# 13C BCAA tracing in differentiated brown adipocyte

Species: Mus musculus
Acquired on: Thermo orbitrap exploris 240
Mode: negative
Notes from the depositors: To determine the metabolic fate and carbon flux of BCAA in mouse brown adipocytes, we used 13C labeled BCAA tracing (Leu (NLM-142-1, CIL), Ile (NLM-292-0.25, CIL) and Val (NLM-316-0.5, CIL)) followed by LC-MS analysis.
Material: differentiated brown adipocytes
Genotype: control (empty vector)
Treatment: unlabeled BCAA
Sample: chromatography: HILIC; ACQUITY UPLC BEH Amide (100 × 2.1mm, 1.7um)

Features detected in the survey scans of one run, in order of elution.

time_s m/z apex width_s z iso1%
310 119.0350 5.4e5 21 - -
310 318.0289 5.2e5 6 - -
310 203.0743 5.1e5 8 - -
310 160.0615 5.0e5 6 - -
310 75.0088 4.5e5 13 - -
310 162.9824 4.4e5 53 - -
310 283.1032 4.0e5 7 - -
310 202.0699 4.0e5 6 - -
310 218.0943 3.5e5 7 - -
310 376.0923 2.6e5 9 1 16
310 202.0885 2.6e5 8 - -
310 544.1738 2.5e5 5 - -
310 475.1699 2.4e5 5 - -
310 316.0807 1.9e5 8 - -
310 202.0688 1.9e5 4 - -
310 700.2892 1.8e5 5 1 34
310 437.1882 1.7e5 5 - -
310 282.0967 1.7e5 9 - -
310 517.1546 1.6e5 7 - -
310 694.2712 1.5e5 5 - -
310 541.1992 1.2e5 5 1 49
310 495.1733 1.1e5 6 - -
310 281.0912 1.1e5 5 - -
310 480.1660 1.1e5 7 - -
310 678.3080 1.0e5 5 - -
310 306.1308 9.9e4 9 - -
310 333.1000 9.6e4 7 - -
310 549.1737 9.0e4 6 - -
310 225.0551 9.0e4 5 - -
310 405.1559 8.8e4 4 - -
310 186.0773 8.1e4 7 - -
311 428.1772 3.9e5 6 1 21
311 281.1093 1.9e5 6 - -
311 202.0664 1.4e5 7 - -
311 382.1094 2.0e5 9 - -
311 437.1937 1.7e5 7 - -
311 301.1101 1.5e5 9 - -
311 458.0958 1.2e5 7 - -
312 155.0018 8.5e5 6 - -
312 308.0560 2.3e5 12 - -
